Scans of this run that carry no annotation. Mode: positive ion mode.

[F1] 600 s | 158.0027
peak 55.935 / 11, peak 74.938 / 14, peak 75.935 / 9, peak 90.977 / 24, peak 97.008 / 39
peak 106.992 / 39, peak 115.964 / 19, peak 118.843 / 7, peak 125.002 / 100, peak 128.950 / 17
peak 133.974 / 7, peak 134.973 / 10, peak 135.970 / 8, peak 146.961 / 13, peak 153.956 / 7

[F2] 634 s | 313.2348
peak 57.070 / 8, peak 240.182 / 5, peak 313.236 / 100

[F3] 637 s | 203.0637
peak 60.078 / 4, peak 70.879 / 3, peak 111.969 / 23, peak 112.967 / 5, peak 129.979 / 14
peak 203.064 / 100

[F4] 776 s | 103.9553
peak 62.929 / 100, peak 74.081 / 2

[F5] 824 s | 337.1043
peak 60.895 / 78, peak 214.944 / 100, peak 233.077 / 94

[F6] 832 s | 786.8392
peak 64.978 / 33, peak 90.976 / 6, peak 141.988 / 5, peak 174.953 / 100, peak 199.988 / 5
peak 200.952 / 46, peak 208.237 / 5, peak 242.941 / 23, peak 295.811 / 5, peak 300.846 / 5
peak 310.928 / 32, peak 313.970 / 4, peak 371.680 / 6, peak 378.917 / 22, peak 448.516 / 5
peak 466.729 / 5, peak 514.706 / 5, peak 580.960 / 5

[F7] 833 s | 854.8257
peak 51.945 / 5, peak 60.073 / 6, peak 64.978 / 19, peak 79.018 / 6, peak 90.976 / 8
peak 96.131 / 6, peak 105.007 / 6, peak 116.057 / 6, peak 136.859 / 8, peak 158.963 / 9
peak 174.953 / 100, peak 200.952 / 52, peak 242.940 / 33, peak 310.927 / 57, peak 378.914 / 39
peak 398.172 / 7, peak 446.901 / 18, peak 653.812 / 9

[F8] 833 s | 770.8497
peak 90.977 / 43, peak 130.850 / 3, peak 139.163 / 2, peak 158.964 / 53, peak 216.009 / 2
peak 216.808 / 3, peak 226.951 / 100, peak 227.955 / 3, peak 236.931 / 2, peak 248.926 / 2
peak 294.939 / 4, peak 362.925 / 21, peak 430.913 / 7, peak 509.946 / 3, peak 766.343 / 3

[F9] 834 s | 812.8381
peak 64.978 / 38, peak 88.935 / 3, peak 90.977 / 11, peak 158.964 / 8, peak 200.952 / 100
peak 226.951 / 12, peak 336.927 / 24, peak 404.915 / 9, peak 688.487 / 5, peak 773.339 / 4

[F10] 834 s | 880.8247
peak 64.978 / 34, peak 74.063 / 4, peak 75.052 / 3, peak 79.915 / 4, peak 90.977 / 7
peak 158.965 / 7, peak 184.020 / 4, peak 197.158 / 3, peak 200.952 / 100, peak 226.951 / 9
peak 336.926 / 24, peak 404.916 / 9

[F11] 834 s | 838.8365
peak 60.060 / 2, peak 82.958 / 2, peak 90.976 / 33, peak 158.964 / 46, peak 226.951 / 100
peak 294.938 / 4, peak 340.056 / 3, peak 362.926 / 20, peak 430.913 / 14, peak 783.245 / 3

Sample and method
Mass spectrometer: Q Exactive
Method: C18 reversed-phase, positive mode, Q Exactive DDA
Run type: blank
Study: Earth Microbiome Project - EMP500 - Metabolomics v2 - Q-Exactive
